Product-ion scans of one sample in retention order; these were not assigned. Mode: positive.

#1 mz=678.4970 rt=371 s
strong (>30%): 135.0504 136.0699 164.9357 207.0316 211.2040 226.9561 235.1315 287.1408 314.2100 322.1501 349.1778 354.8639 375.2097 390.1688 460.8619 478.2296 488.1632 521.1447 537.2714 547.8812 557.3208 599.3055 643.1072 643.9806 659.3488 661.4563 662.4533 669.4150

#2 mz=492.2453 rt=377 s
strong (>30%): 490.2332
weak (<5%): 419.1834

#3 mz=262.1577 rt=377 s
strong (>30%): 100.9941 109.1018 140.1246 145.0203 169.1224 189.0440 223.0578 233.0706 240.1343 249.1417 250.1287 251.0788
medium (5-30%): 121.0650 130.1152 133.0644 148.0541 179.9656 187.0277 190.0431 207.0550 221.1066 234.0678 235.0674

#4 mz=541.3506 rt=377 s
strong (>30%): 130.9929 151.1133 158.9948 170.0553 203.0510 207.1003 207.1261 211.1346 233.1675 243.1319 285.1581 288.9002 315.2055 330.0013 368.9035 379.1555 397.1768 479.2485 495.1877 498.9765 511.1762 515.7394 517.1956 525.4783 535.2899 538.2496 539.2610 539.3606

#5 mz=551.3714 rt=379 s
strong (>30%): 111.0433 126.0637 151.0399 156.0717 160.1157 171.0626 186.0797 188.0648 199.0943 200.0973 216.0581 216.0991 229.0985 233.1006 331.1762 359.0406 361.8892 379.1547 398.8758 425.2100 449.2944 477.6639 483.1702 507.7535 515.4996 535.5982 549.2739 549.8016

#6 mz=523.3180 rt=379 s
strong (>30%): 145.0118 173.1032 185.8077 205.1632 207.0489 262.1565 299.1429 347.1961 377.9397 378.0247 385.1717 386.1755 393.1656 401.1698 407.7725 414.0034 431.1503 447.1963 450.1510 453.1685 453.2510 456.2066 474.8239 476.1864 479.2602 490.0378 494.2757 521.4443

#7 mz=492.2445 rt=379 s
strong (>30%): 490.2310
weak (<5%): 402.1653 413.2183

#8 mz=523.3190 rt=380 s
strong (>30%): 121.0650 168.1741 181.0993 200.0481 268.1381 285.2422 301.1806 311.2261 346.0540 358.2947 385.1786 397.1254 417.2979 433.1993 433.2811 454.1754 458.1747 461.1740 472.2607 479.2414 479.9982 484.1475 489.4877 507.1621 510.7356 519.3566 520.3275 521.3051

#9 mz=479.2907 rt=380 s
strong (>30%): 168.1689 222.0160 227.9736 262.1506 283.8828 291.2524 351.2148 379.1598 397.1700 405.1721 415.1747 433.1865 434.1969 438.2011 452.2068 454.1556 457.2132 458.2038 472.1800 474.2202 475.1495 476.3170 477.3131
medium (5-30%): 227.0551 451.1977 456.2084 459.2231 477.2183

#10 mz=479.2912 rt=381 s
strong (>30%): 167.1745 185.0818 259.2782 262.1575 379.1595 397.1672 398.1977 415.1807 433.1896 438.1989 451.2032 456.2060 457.2152 474.2162 477.3160
medium (5-30%): 189.0199 211.1234 233.0707 243.0734 298.2700 446.3098 452.2349 453.6885 455.1053 458.2052 463.2966 472.1836 475.2196

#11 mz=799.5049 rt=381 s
strong (>30%): 101.0563 225.0897 294.1739 329.1313 338.2038 362.9204 371.1608 380.1720 385.1864 433.2004 470.2829 518.3058 541.0983 545.2629 555.2849 573.7325 574.7769 577.6476 579.1024 586.6450 615.0804 627.1113 636.2587 637.3936 671.3225 723.4533 762.3655 767.9194

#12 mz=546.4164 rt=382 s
strong (>30%): 121.0640 163.1087 176.1292 199.0938 238.0519 287.1460 329.6803 335.2752 350.9879 419.1705 421.1917 422.1989 439.2168 465.1335 480.2387 482.1375 529.3745 530.3810 542.3163 543.1522 544.2947
medium (5-30%): 160.0833 219.0700 233.0707 274.2500 356.8728 421.3244 486.3500

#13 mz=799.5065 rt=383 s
strong (>30%): 145.0505 211.0946 292.9568 358.1937 360.1283 379.1602 385.1750 394.3157 447.2438 453.1619 456.2523 464.2739 475.3022 513.2355 523.2740 597.1701 628.2882 635.7621 657.4334 667.1068 668.1146 709.0428 719.3222 758.4096 760.4057 792.3969 796.4688 797.3844

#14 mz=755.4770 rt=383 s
strong (>30%): 109.0978 133.0877 205.1238 226.9536 226.9956 232.9858 286.2519 339.2843 350.8949 385.1782 445.1631 454.2187 458.2054 505.2514 549.9150 554.8585 564.1971 592.2301 600.0524 640.9456 641.7368 644.4214 645.0934 697.4441 702.2872 713.3094 751.2695 752.4692

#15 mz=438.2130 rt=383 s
strong (>30%): 315.1801
medium (5-30%): 121.0661 127.1487 133.0850 165.0912 177.1168 209.1164 227.1265 247.2070 291.2317 316.1843 335.2610 415.1825 435.2495
weak (<5%): 93.0787 99.0837 119.0493 147.0755 162.0609 163.1494 271.1554 315.0543 360.1396 379.1584 384.6823 397.1787 417.1930 433.1964

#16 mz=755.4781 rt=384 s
strong (>30%): 109.1018 118.0710 146.9980 147.0752 155.0749 158.0553 177.0863 226.9562 277.2102 317.1305 377.0121 385.1796 399.1902 425.1269 433.2010 448.2662 453.1667 466.1058 470.1442 627.0308 643.5316 654.6392 688.0469 703.3042 724.4054 751.4980 752.4250 752.4933

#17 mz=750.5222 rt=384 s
strong (>30%): 249.1573 331.2643 385.1766 463.2575 747.3646 748.3619 748.4402
medium (5-30%): 117.8355 128.9489 149.1409 162.1062 177.1075 191.1018 225.0685 233.1897 261.2104 275.2457 277.2202 303.9393 331.2353 387.1743 397.1652 419.1659 424.2248 471.1674 538.9011 669.3896 678.3416

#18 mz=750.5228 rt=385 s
strong (>30%): 87.0475 95.0838 121.0649 149.1335 158.9671 179.0830 226.9468 233.1552 233.1877 261.2291 277.2115 323.0900 385.1757 413.2018 469.1432 513.3783 690.3291 693.4697 698.3779 734.5117 747.3656 748.3688
medium (5-30%): 91.0526 403.2474 441.1948 510.2001 536.9806 727.7022

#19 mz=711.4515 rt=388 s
strong (>30%): 707.4749 708.4834

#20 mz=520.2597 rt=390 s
strong (>30%): 107.9656 164.0729 262.1565 264.1417 267.1535 309.0289 314.2768 357.2706 385.1765 432.2789 447.1710 453.1686 454.1740 472.1821 488.1454 518.3810
medium (5-30%): 186.1224 193.1178 232.0687 233.0823 237.0025 256.0738 432.0514 436.1499 453.3272 466.7499 473.1948 500.1193

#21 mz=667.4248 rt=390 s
strong (>30%): 213.0733 214.9159 216.1224 229.1406 246.1071 278.1483 286.2477 363.1546 379.1281 386.1814 391.0496 399.1858 409.0865 413.3396 417.2081 482.2893 506.3151 550.7818 560.2745 582.2803 613.3972 647.0743 651.5517 664.4500 665.4711

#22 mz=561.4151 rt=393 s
strong (>30%): 119.0828 125.0625 184.1027 208.0462 221.9327 222.1907 226.9469 234.0616 289.1876 324.0958 333.2516 334.1640 343.1244 345.0032 347.1910 370.0966 383.1567 385.1773 386.2166 440.2834 464.2726 472.3770 478.5253 504.2038 542.1852 543.8267 559.3234 559.6765

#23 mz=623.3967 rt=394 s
strong (>30%): 135.1219 146.9061 199.0891 228.0934 232.1019 235.1342 250.0937 258.1060 287.1370 309.1193 315.1697 343.2237 348.2929 365.8666 380.2717 405.4090 429.2430 441.4213 459.4407 507.2644 512.9001 546.7678 552.3797 580.0971 591.1776 620.3903 620.4365 621.3914

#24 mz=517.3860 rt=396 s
strong (>30%): 147.1207 165.0044 184.0998 211.0967 225.1188 242.9267 270.9308 285.2517 351.1880 360.2288 379.1587 397.1801 401.0800 419.2016 419.8415 433.1909 445.1655 447.2142 449.9900 452.2216 453.1658 454.1617 461.8228 470.2169 474.8579 478.2158 515.1302 515.5848

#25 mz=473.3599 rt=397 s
strong (>30%): 177.0618 193.1532 194.9744 314.0855 321.1711 337.1551 369.1277 378.3758 383.2803 394.1554 403.1943 418.2847 421.2610 424.2231 427.1956 427.8951 429.2014 432.0626 434.2203 436.4000 437.1818 437.2139 439.2646 444.1913 445.1816 459.2044 471.0748 471.3470

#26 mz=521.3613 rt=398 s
strong (>30%): 91.0561 109.0702 171.0621 215.1399 245.1052 285.2578 300.0649 314.2707 318.9389 381.1909 388.7261 397.1767 411.2452 430.1989 439.2060 451.9836 452.1727 456.2084 464.0738 465.1590 477.2491 497.1848 503.7688 511.7997 515.2900 519.0023 519.3279 519.3884

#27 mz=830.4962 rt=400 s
strong (>30%): 163.1077 183.1125 255.1534 271.3200 283.1610 286.1120 288.9182 362.8158 373.9756 401.2504 403.1899 407.2477 413.2369 418.1826 470.2310 488.8736 599.8047 646.3352 651.4476 662.3619 685.4050 693.3727 705.1860 713.3718 715.4086 733.4068 809.5626 825.1103

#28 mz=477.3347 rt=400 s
strong (>30%): 366.2956 367.3012 475.3036
medium (5-30%): 133.0937 135.0105 156.0753 171.0654 183.0505 186.0866 223.9464 267.1478 274.7593 280.2487 284.9419 317.0120 329.1979 337.1517 338.1595 393.1719 399.1684 415.1839 429.8439 433.1913 454.3302 461.6676 471.1607 473.1757 475.8024

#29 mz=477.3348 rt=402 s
strong (>30%): 366.2995 367.2981
medium (5-30%): 127.0365 131.0900 133.9810 156.0741 169.0489 171.0626 199.0952 207.9102 218.0710 303.1676 331.3925 337.1592 338.1585 380.1884 397.1664 398.1823 401.2377 407.0903 433.1913 433.7382 434.2812 437.1757 439.2801 452.2449 459.1732 475.3062

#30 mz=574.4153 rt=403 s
strong (>30%): 121.1034 135.0795 153.0410 169.0797 195.9222 203.0693 203.1799 216.0595 228.0949 230.0767 233.1916 235.1313 241.1012 248.9825 270.3137 277.2118 278.2124 279.0132 301.1264 303.1949 306.8858 318.1350 427.0087 445.2452 500.3026 509.2306 532.2837 557.3739

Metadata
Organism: Cyanobacteria
Acquired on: maXis
Preparation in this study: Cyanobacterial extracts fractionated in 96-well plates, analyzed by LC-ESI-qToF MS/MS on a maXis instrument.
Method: LC-ESI-qToF MS/MS, maXis
Project: Cyanobacteria
